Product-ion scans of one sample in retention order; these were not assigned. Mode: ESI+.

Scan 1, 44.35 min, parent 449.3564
mzs: [83.0892, 85.0996, 86.1203, 87.1191, 99.1178, 100.1191, 141.0328, 142.0573, 143.0693, 148.9690, 151.0513, 167.1038, 167.9393, 169.0653, 233.1670, 239.2237, 257.3115, 290.1510, 291.1654, 306.6859, 307.3133, 308.1665, 309.1895, 329.3251, 361.4101, 363.9918, 365.0308, 383.4220, 387.3221, 389.3699, 391.4186, 396.8247, 413.4288, 421.7581, 431.4230, 432.3417]
intensities: [37, 225, 119, 37, 124, 53, 583, 421, 104, 84, 37, 67, 32, 58, 40, 37, 44, 302, 299, 48, 200, 1000, 669, 95, 52, 45, 41, 70, 58, 51, 92, 54, 82, 46, 639, 141]

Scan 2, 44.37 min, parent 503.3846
mzs: [135.1323, 197.1751, 221.0033, 233.1382, 234.2167, 264.9976, 281.2462, 296.2452, 299.2476, 314.1330, 321.3142, 341.2492, 347.0914, 349.3619, 369.2578, 383.3536, 389.7230, 391.3600, 415.1607, 416.2781, 418.2214, 435.2798, 437.6511, 440.1680, 443.5046, 445.4539, 446.4968, 447.4100, 461.4975, 468.2536, 473.4435, 475.3343, 476.9806, 485.5512, 486.5807, 493.9048]
intensities: [42, 40, 52, 221, 70, 52, 285, 46, 97, 39, 45, 41, 46, 78, 54, 88, 53, 83, 59, 60, 171, 61, 44, 47, 142, 171, 307, 362, 108, 53, 89, 72, 71, 1000, 626, 98]

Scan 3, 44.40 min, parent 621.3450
mzs: [161.0852, 214.8894, 225.0587, 229.0083, 239.0946, 271.2437, 277.1086, 279.1562, 281.3523, 283.2657, 295.1790, 335.2949, 337.2709, 351.2379, 381.4284, 415.1982, 416.3006, 475.7077, 485.7048, 501.5060, 506.5356, 509.3283, 545.6546, 547.5400, 556.4078, 560.8588, 561.5766, 565.2692, 575.6205, 577.3580, 580.4786, 585.5987, 602.6722, 603.6221, 604.6379, 613.1908]
intensities: [226, 132, 199, 100, 142, 312, 70, 69, 82, 166, 95, 111, 175, 93, 67, 971, 328, 83, 65, 85, 109, 396, 66, 76, 87, 127, 86, 1000, 136, 78, 67, 114, 93, 593, 272, 383]

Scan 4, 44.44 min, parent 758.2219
mzs: [147.0656, 149.0451, 167.0555, 184.0735, 207.0336, 221.0846, 225.0435, 239.0950, 267.0003, 281.0513, 285.0105, 295.1035, 299.0621, 326.9666, 341.0178, 344.9733, 355.0703, 359.0287, 415.0372, 429.0884, 475.0060, 503.1060]
intensities: [48, 183, 21, 1000, 27, 175, 84, 69, 20, 409, 35, 22, 312, 22, 261, 26, 254, 184, 271, 156, 32, 36]

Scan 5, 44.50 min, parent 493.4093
mzs: [408.0826, 433.4989, 435.3017, 447.4901, 448.3716, 449.4834, 475.4183, 476.4670]
intensities: [25, 27, 38, 140, 1000, 22, 181, 37]

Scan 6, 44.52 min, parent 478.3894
mzs: [433.3361, 434.6675, 460.5328, 461.5092, 468.8271]
intensities: [1000, 35, 77, 124, 27]

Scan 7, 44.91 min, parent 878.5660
mzs: [268.9957, 270.1737, 286.9372, 326.9344, 401.1284, 437.1756, 441.2777, 566.3704, 577.5577, 579.8160, 597.3524, 599.6740, 605.6589, 615.5764, 623.3848, 634.3078, 693.5748, 698.6124, 717.5557, 746.6881, 791.6305, 793.2622, 797.7866, 802.6321, 816.8683, 818.0971, 819.0179, 819.7355, 820.6575, 823.5959, 835.4865, 856.3733, 861.1953, 862.0544, 869.7467, 870.4686]
intensities: [41, 47, 1000, 80, 128, 85, 77, 82, 127, 121, 45, 63, 73, 63, 44, 46, 64, 93, 52, 40, 43, 102, 47, 70, 84, 49, 163, 114, 66, 211, 112, 46, 321, 60, 174, 51]

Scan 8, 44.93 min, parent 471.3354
mzs: [171.0050, 189.0155, 329.1722, 330.1758, 331.1791, 456.1714, 471.3352]
intensities: [24, 14, 86, 173, 71, 8, 1000]

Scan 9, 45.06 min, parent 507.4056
mzs: [123.1104, 127.0064, 128.0633, 145.0402, 145.9144, 163.0166, 163.9540, 179.9012, 237.1049, 241.0237, 243.0666, 251.0901, 252.2621, 253.0724, 256.1651, 271.1149, 299.2881, 339.1022, 403.3250, 405.2851, 423.0948, 433.3556, 443.5089, 447.4128, 448.3806, 449.5437, 451.8002, 454.2333, 461.3834, 463.2411, 471.5212, 472.5222, 489.4714, 490.4051, 495.6725, 499.4075]
intensities: [45, 75, 38, 75, 94, 83, 32, 55, 35, 47, 43, 40, 38, 56, 46, 92, 33, 39, 34, 35, 43, 63, 37, 79, 54, 123, 64, 176, 89, 63, 98, 63, 1000, 619, 53, 40]

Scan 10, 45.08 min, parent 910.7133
mzs: [229.2826, 320.2073, 394.2580, 436.0195, 485.1097, 529.5900, 536.3359, 575.4358, 583.5151, 588.8430, 628.1211, 629.7548, 638.3575, 691.7125, 711.8963, 741.2322, 783.8517, 799.7035, 801.5400, 809.7960, 810.5342, 823.6758, 824.6664, 825.4473, 826.2278, 831.0383, 838.0389, 840.8035, 850.7919, 853.7877, 858.1047, 872.1670, 873.2882, 874.8449, 892.6863, 893.6987]
intensities: [260, 289, 225, 262, 392, 221, 336, 231, 282, 231, 304, 292, 244, 907, 646, 261, 288, 254, 263, 252, 239, 328, 446, 883, 290, 428, 535, 237, 939, 284, 265, 258, 609, 315, 1000, 475]

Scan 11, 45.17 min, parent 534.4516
mzs: [152.1025, 199.1581, 220.1705, 226.9371, 262.2838, 263.2238, 277.1747, 278.1727, 290.1597, 324.3595, 335.3685, 339.3568, 351.2238, 377.3310, 387.2542, 395.2347, 421.1984, 446.8505, 447.7589, 448.7123, 452.3598, 453.3411, 460.1734, 471.3745, 473.5467, 474.4427, 489.4222, 491.0426, 493.1795, 498.3883, 513.2431, 516.4628, 517.5137, 518.4219, 525.2134, 531.2408]
intensities: [44, 402, 39, 42, 61, 100, 60, 124, 40, 62, 52, 73, 45, 50, 51, 55, 70, 114, 40, 54, 78, 129, 48, 74, 52, 91, 59, 55, 44, 40, 58, 1000, 718, 57, 145, 40]

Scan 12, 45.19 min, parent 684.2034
mzs: [109.1015, 147.0657, 149.0448, 167.0556, 184.0744, 207.0322, 221.0843, 223.0641, 225.0430, 227.2014, 239.0955, 266.9986, 281.0512, 285.0101, 296.8412, 299.0616, 324.9881, 341.0176, 355.0699, 359.0289, 359.8030, 400.9844, 407.2475, 418.9958, 429.0858, 475.0029, 666.3449]
intensities: [34, 157, 401, 49, 34, 103, 561, 51, 323, 112, 145, 166, 212, 336, 27, 165, 85, 1000, 299, 747, 24, 171, 26, 47, 68, 34, 29]

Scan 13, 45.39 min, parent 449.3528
mzs: [149.0234, 150.0269, 151.0285, 244.9039, 254.8385, 288.9695, 304.3743]
intensities: [1000, 881, 254, 54, 53, 63, 47]

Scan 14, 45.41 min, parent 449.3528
mzs: [83.0500, 84.0583, 85.0359, 86.0180, 99.0183, 100.0210, 101.1026, 141.0028, 142.0330, 143.1084, 148.9265, 149.9796, 150.9059, 167.0177, 168.0482, 288.2380, 289.1505, 290.1218, 291.1198, 307.1559, 308.1570, 309.1503, 431.3500]
intensities: [41, 20, 448, 190, 262, 170, 32, 1000, 817, 176, 58, 39, 24, 36, 22, 49, 331, 809, 852, 213, 587, 798, 103]

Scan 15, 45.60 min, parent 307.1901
mzs: [57.0521, 85.0485, 99.0465, 141.0530, 148.9736, 166.9822, 251.0780, 289.1911]
intensities: [35, 198, 93, 239, 1000, 349, 23, 243]

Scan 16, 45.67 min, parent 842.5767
mzs: [184.0763, 262.2078, 309.2023, 334.3541, 342.4022, 463.2734, 464.0207, 486.3644, 487.3068, 488.5500, 495.3738, 500.5108, 511.4554, 518.6596, 519.8727, 540.3531, 583.7335, 643.7239, 657.7782, 662.5959, 680.7573, 702.5168, 709.1218, 715.5692, 730.7012, 741.7420, 751.6021, 757.6356, 771.6085, 782.8841, 783.5547, 786.5980, 820.1803, 823.7780, 824.7898, 825.7614]
intensities: [372, 533, 173, 109, 220, 107, 99, 97, 111, 125, 125, 786, 173, 427, 186, 105, 115, 120, 548, 148, 355, 221, 103, 214, 186, 208, 228, 220, 121, 222, 260, 123, 175, 205, 1000, 403]

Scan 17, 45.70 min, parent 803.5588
mzs: [184.0733, 219.1744, 220.1778, 221.1811, 803.5475]
intensities: [143, 1000, 744, 155, 25]

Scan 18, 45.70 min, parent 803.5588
mzs: [203.0604, 204.1534, 219.0877, 220.0848, 221.0840, 562.3522, 729.6894, 730.4736, 784.9548, 785.8835, 786.5595]
intensities: [68, 40, 1000, 760, 151, 23, 45, 103, 40, 155, 440]

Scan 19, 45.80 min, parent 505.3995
mzs: [207.1064, 221.2419, 291.3235, 301.1574, 321.2877, 332.1967, 355.3285, 401.3271, 405.3567, 407.3124, 430.5137, 433.5146, 446.1000, 447.3427, 460.5565, 469.4421, 475.9369, 487.5507, 488.4263, 489.5113, 497.0809, 503.2088]
intensities: [154, 95, 76, 257, 315, 99, 51, 69, 182, 99, 213, 81, 101, 100, 65, 166, 394, 1000, 455, 272, 552, 162]

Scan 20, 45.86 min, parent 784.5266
mzs: [119.9366, 120.9654, 124.9996, 146.9816, 159.9807, 163.1115, 184.0734, 203.1429, 204.1467, 219.1743, 220.1779, 260.1631, 276.0575, 315.1725, 404.4347, 436.3412, 437.3320, 447.0983, 448.5097, 476.7882, 593.8266, 598.1460, 720.8452, 725.8060]
intensities: [34, 36, 51, 37, 29, 50, 1000, 135, 53, 442, 211, 52, 30, 39, 26, 43, 44, 35, 28, 30, 28, 30, 31, 33]

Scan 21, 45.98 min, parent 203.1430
mzs: [107.0861, 116.1001, 121.1094, 142.1824, 143.1396, 144.1617, 145.1600, 150.0063, 157.0385, 158.9441, 161.1034, 175.1777, 176.1868, 186.0853, 201.2357]
intensities: [252, 103, 177, 40, 1000, 174, 305, 226, 68, 146, 963, 55, 130, 108, 65]

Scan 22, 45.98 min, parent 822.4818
mzs: [124.9019, 184.0741, 241.1655, 409.9769, 472.7257, 604.3286, 612.2746, 822.4778]
intensities: [32, 221, 36, 38, 43, 58, 33, 1000]

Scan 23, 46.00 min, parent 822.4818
mzs: [184.0925, 406.3431, 435.2656, 459.4210, 460.2840, 483.3315, 484.4119, 518.5681, 520.4847, 540.1597, 541.4637, 546.5877, 577.5932, 604.3688, 610.3282, 622.7488, 623.7432, 624.8742, 637.5483, 650.8709, 678.3325, 700.5944, 702.6456, 721.3644, 724.6943, 734.5424, 735.6896, 737.3129, 751.4999, 762.4600, 763.6718, 779.5816, 803.5021, 804.5345, 805.7716, 813.7570]
intensities: [117, 126, 67, 253, 170, 201, 293, 220, 107, 66, 78, 79, 78, 1000, 80, 229, 149, 78, 163, 101, 65, 189, 387, 93, 200, 63, 99, 227, 71, 291, 454, 130, 91, 337, 277, 94]

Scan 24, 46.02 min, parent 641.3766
mzs: [195.1437, 287.2701, 340.0550, 365.3892, 429.3156, 453.6900, 469.3987, 495.5764, 512.6163, 517.5883, 518.8475, 555.6208, 556.4659, 557.4525, 560.5190, 581.4581, 583.5938, 596.9743, 605.6906, 623.6114, 624.5992, 633.6910]
intensities: [35, 22, 40, 30, 24, 32, 37, 135, 21, 1000, 22, 24, 40, 25, 38, 28, 56, 23, 46, 139, 200, 51]

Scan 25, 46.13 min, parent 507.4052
mzs: [139.0126, 179.1129, 185.0157, 225.0001, 235.0662, 243.1063, 246.9085, 253.0695, 255.2276, 267.2221, 283.1526, 290.1833, 294.2696, 320.1783, 321.3360, 339.3136, 405.4791, 409.2686, 419.3049, 422.9427, 427.3482, 435.3949, 445.3271, 447.4611, 448.3626, 449.3529, 450.2432, 461.4086, 463.3466, 471.2386, 472.6895, 488.2480, 489.4633, 490.5052, 495.3010, 498.4420]
intensities: [34, 34, 48, 51, 66, 21, 42, 57, 29, 56, 38, 25, 36, 25, 21, 44, 40, 38, 27, 36, 25, 23, 29, 22, 89, 26, 67, 27, 101, 195, 46, 23, 1000, 145, 28, 23]

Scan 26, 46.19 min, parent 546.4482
mzs: [121.0648, 122.0681, 123.0709, 147.0799, 148.0838, 165.0911, 166.0944, 167.0970, 209.1174, 210.1208, 211.1229, 233.1908, 234.1936, 235.1971, 277.2167, 278.2196, 279.2229, 303.1593, 304.1626, 305.1653, 546.4443]
intensities: [362, 190, 25, 36, 39, 531, 407, 85, 170, 192, 70, 34, 48, 24, 53, 99, 62, 418, 1000, 712, 120]

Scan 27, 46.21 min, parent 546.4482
mzs: [164.9934, 166.0718, 209.0876, 210.0460, 303.1477, 304.1536, 305.1370, 416.2389, 417.3455, 447.4934, 529.4472]
intensities: [37, 23, 22, 26, 504, 1000, 738, 22, 31, 39, 25]

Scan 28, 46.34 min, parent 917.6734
mzs: [469.4084, 470.4000, 471.3900]
intensities: [548, 1000, 588]

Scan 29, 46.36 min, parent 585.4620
mzs: [130.9560, 209.2215, 246.9822, 253.1408, 306.0539, 321.2335, 362.2143, 377.1082, 386.2652, 399.2766, 412.4110, 427.2359, 428.1091, 440.3315, 445.2470, 470.4513, 486.3335, 487.1924, 500.0937, 501.3445, 511.1707, 525.2939, 526.3655, 527.4230, 529.4536, 536.2921, 540.6780, 541.6061, 542.2159, 550.4766, 552.4313, 558.7919, 566.6478, 567.4667, 568.5624, 576.5856]
intensities: [81, 111, 89, 94, 150, 233, 108, 104, 77, 200, 156, 255, 114, 157, 88, 196, 146, 124, 97, 152, 170, 386, 135, 137, 167, 109, 119, 144, 302, 150, 114, 95, 226, 1000, 910, 101]

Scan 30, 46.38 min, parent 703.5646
mzs: [183.9824, 184.9902, 186.0638, 643.5073, 644.5406, 685.6847, 686.8145]
intensities: [1000, 290, 117, 23, 25, 188, 28]

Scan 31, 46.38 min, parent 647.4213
mzs: [479.2354, 535.2976, 591.3600, 647.4226]
intensities: [92, 663, 1000, 754]

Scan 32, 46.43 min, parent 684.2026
mzs: [147.0655, 149.0450, 181.0846, 184.0735, 185.0776, 207.0323, 221.0845, 223.0642, 225.0432, 239.0951, 262.2535, 266.9985, 281.0507, 285.0099, 295.0931, 299.0624, 341.0177, 355.0703, 359.0287, 374.9102, 383.2388, 400.9849, 407.1715, 418.9919, 429.0882, 475.0046, 495.4014, 550.3553, 553.7303, 569.3926, 673.3593]
intensities: [74, 319, 25, 867, 49, 126, 510, 74, 280, 157, 59, 127, 188, 234, 29, 147, 1000, 620, 853, 23, 49, 181, 26, 51, 306, 81, 65, 25, 24, 29, 30]

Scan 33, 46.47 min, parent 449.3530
mzs: [85.0805, 86.0743, 99.0638, 100.1266, 141.0750, 142.0739, 143.1149, 149.0277, 149.9614, 289.1554, 290.2153, 291.1912, 307.3066, 308.2179, 309.2275, 431.4363]
intensities: [244, 133, 222, 106, 780, 689, 151, 47, 25, 388, 900, 1000, 54, 139, 249, 49]

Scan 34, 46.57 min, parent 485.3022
mzs: [175.0926, 217.1796, 329.3780, 395.4282, 413.4825, 425.1692, 427.2135, 441.1099, 442.3920, 449.4790, 465.4134, 467.3257, 468.4507, 469.3490, 477.1846]
intensities: [25, 22, 28, 50, 32, 80, 82, 21, 22, 32, 26, 1000, 132, 21, 22]

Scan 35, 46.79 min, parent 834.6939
mzs: [184.0515, 208.0241, 281.0611, 283.2402, 355.0704, 356.0762, 357.0936, 358.1646, 359.0768, 390.3344, 432.1073, 469.4828, 504.2594, 505.2446, 516.0250, 520.0085, 566.4355, 603.7939, 627.6001, 635.7824, 649.7281, 650.6791, 673.6909, 700.5981, 701.7379, 711.5504, 723.8241, 731.3317, 736.6986, 747.6754, 748.7870, 749.5721, 761.2084, 774.8171, 816.8535, 818.0390]
intensities: [101, 77, 132, 35, 310, 288, 134, 39, 31, 47, 47, 405, 132, 70, 36, 45, 79, 36, 79, 80, 840, 40, 55, 45, 30, 42, 61, 48, 97, 1000, 162, 43, 47, 75, 345, 116]

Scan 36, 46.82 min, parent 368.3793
mzs: [213.2626, 227.2241, 241.2268, 242.2547, 255.2868, 256.2854, 269.2916, 270.3015, 283.2976, 284.3236, 312.3712, 333.4023, 350.4351, 351.4171]
intensities: [25, 32, 37, 25, 28, 36, 29, 34, 27, 43, 33, 485, 104, 1000]

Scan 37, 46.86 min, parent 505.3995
mzs: [138.0075, 139.0185, 155.0269, 173.1972, 177.1389, 191.1262, 253.2046, 265.2595, 277.2635, 279.2396, 295.0564, 307.1903, 329.2798, 346.2374, 351.3711, 352.1536, 362.0237, 387.2130, 391.4550, 431.5118, 446.4068, 448.1155, 457.5335, 460.2554, 473.5627, 487.5486, 488.4720, 497.0777]
intensities: [105, 72, 95, 64, 48, 21, 131, 94, 37, 144, 38, 174, 86, 61, 50, 39, 61, 89, 80, 92, 32, 39, 112, 25, 99, 1000, 197, 280]

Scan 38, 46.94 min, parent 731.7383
mzs: [183.9940, 349.3777, 366.3879, 367.1906, 428.0567, 612.5056, 614.7834, 633.6798, 658.5913, 671.6602, 713.6029, 714.6223]
intensities: [372, 25, 1000, 30, 21, 26, 28, 26, 47, 25, 123, 53]

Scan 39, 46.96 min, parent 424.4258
mzs: [124.0503, 125.0290, 136.9411, 141.0973, 183.1415, 188.0753, 203.2487, 205.0420, 234.2313, 239.0695, 243.2331, 251.1646, 252.3102, 270.1957, 273.2094, 277.2883, 285.1843, 293.2165, 297.1755, 318.3475, 324.1233, 339.1102, 346.4128, 351.4321, 364.4052, 365.3076, 368.1095, 378.3762, 379.3002, 381.2943, 382.9647, 389.4754, 396.4609, 406.4038, 407.4835, 408.3995]
intensities: [28, 35, 41, 86, 32, 30, 33, 34, 35, 32, 52, 30, 42, 41, 31, 30, 63, 118, 39, 27, 50, 154, 76, 98, 188, 81, 48, 53, 55, 40, 84, 93, 95, 1000, 833, 29]

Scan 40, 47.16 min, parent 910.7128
mzs: [284.3040, 431.2946, 506.6633, 507.5315, 579.2849, 626.7219, 648.7975, 649.5047, 650.7220, 652.9495, 688.0626, 700.6367, 701.8679, 708.0327, 711.8143, 726.7042, 727.9685, 753.6058, 764.5468, 802.0336, 811.2941, 822.8537, 823.8544, 825.4974, 833.3122, 836.7885, 850.7558, 851.7720, 852.7780, 853.6042, 875.7291, 879.6034, 892.7189, 893.7010, 896.7263, 901.1322]
intensities: [418, 292, 281, 482, 261, 352, 269, 324, 364, 323, 409, 442, 418, 286, 263, 1000, 277, 458, 249, 664, 280, 408, 677, 446, 434, 371, 410, 248, 598, 393, 767, 823, 648, 454, 377, 271]

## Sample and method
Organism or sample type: Homo sapiens
Acquired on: LTQ Orbitrap Velos
Study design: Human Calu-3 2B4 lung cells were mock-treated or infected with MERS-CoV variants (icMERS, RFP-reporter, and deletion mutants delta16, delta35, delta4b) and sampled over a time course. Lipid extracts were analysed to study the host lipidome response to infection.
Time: 12 hours
Treatment: icMERS-CoV infection
Material: Calu-3 2B4 cells
Method: lipidomics, positive mode
Data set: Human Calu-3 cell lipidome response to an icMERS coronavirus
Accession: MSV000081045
